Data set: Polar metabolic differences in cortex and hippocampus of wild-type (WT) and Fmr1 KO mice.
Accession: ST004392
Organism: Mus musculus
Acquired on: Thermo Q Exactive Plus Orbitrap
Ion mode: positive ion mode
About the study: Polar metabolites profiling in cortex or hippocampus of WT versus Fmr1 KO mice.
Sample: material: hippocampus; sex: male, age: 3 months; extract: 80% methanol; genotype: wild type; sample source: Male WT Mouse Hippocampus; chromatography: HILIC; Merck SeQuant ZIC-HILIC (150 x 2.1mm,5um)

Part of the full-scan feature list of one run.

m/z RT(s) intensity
327.080 621 3.4e6
305.098 622 2.7e7
148.060 622 1.7e7
631.170 622 1.4e6
175.144 622 1.4e6
287.087 622 1.2e6
343.054 622 1.0e6
366.150 624 2.7e6
242.642 624 1.2e6
277.103 627 2.4e6
118.086 628 4.8e6
261.037 631 2.4e6
203.150 635 2.5e6
132.077 637 4.6e6
88.076 638 3.0e6
118.086 642 5.2e6
355.019 642 2.2e6
307.083 645 5.1e6
613.159 648 1.0e7
157.079 651 8.6e5
111.092 653 9.7e5
132.077 657 3.8e6
444.031 663 5.3e6
322.993 667 1.3e6
884.735 672 1.2e6
884.841 672 8.2e5
988.761 673 2.7e6
988.703 673 2.6e6
933.609 673 1.8e6
988.408 673 1.6e6
884.683 673 1.2e6
215.016 673 1.1e6
884.577 673 9.9e5
934.053 673 9.0e5
988.997 673 9.0e5
933.498 673 8.0e5
988.526 674 2.3e6
988.585 674 2.1e6
933.664 674 2.1e6
988.820 674 1.8e6
988.879 674 1.4e6
988.349 674 9.9e5
884.788 674 9.3e5
933.831 676 2.8e6
933.720 676 2.3e6
988.467 676 1.8e6
884.630 676 1.0e6
884.525 676 8.2e5
189.160 677 9.4e6
933.776 677 2.6e6
988.938 677 9.8e5
933.553 677 9.6e5
988.644 679 2.6e6
464.081 682 2.4e6
116.071 687 8.4e5
765.309 690 9.0e5
715.967 690 8.1e5
765.275 692 1.0e6
716.096 692 9.6e5
716.160 692 8.9e5
739.899 693 1.5e6
765.343 693 1.2e6
693.624 693 9.6e5
693.656 693 9.5e5
739.766 693 9.3e5
715.934 693 8.8e5
693.718 695 8.6e5
693.813 695 8.3e5
693.749 695 8.0e5
792.605 695 8.0e5
716.031 696 1.3e6
693.781 696 1.2e6
739.932 696 1.2e6
821.850 698 1.1e6
739.966 698 9.8e5
739.866 699 9.6e5
341.003 701 3.7e6
161.128 711 5.0e6
144.102 711 2.5e6
523.998 718 1.1e6
118.086 728 3.8e6
104.107 735 8.1e5
157.170 741 1.8e6
147.113 743 1.1e7
147.113 750 2.3e7
169.095 751 8.8e5
246.181 753 1.0e7
147.113 756 2.5e7
130.086 756 1.7e7
84.081 756 8.1e6
322.077 756 2.1e6
191.103 756 8.8e5
129.102 756 8.7e5
344.058 759 9.8e5
118.086 760 5.7e6
123.055 770 2.6e6
175.119 776 3.3e7
137.071 780 4.8e6
130.098 788 8.2e5
175.119 789 6.5e7
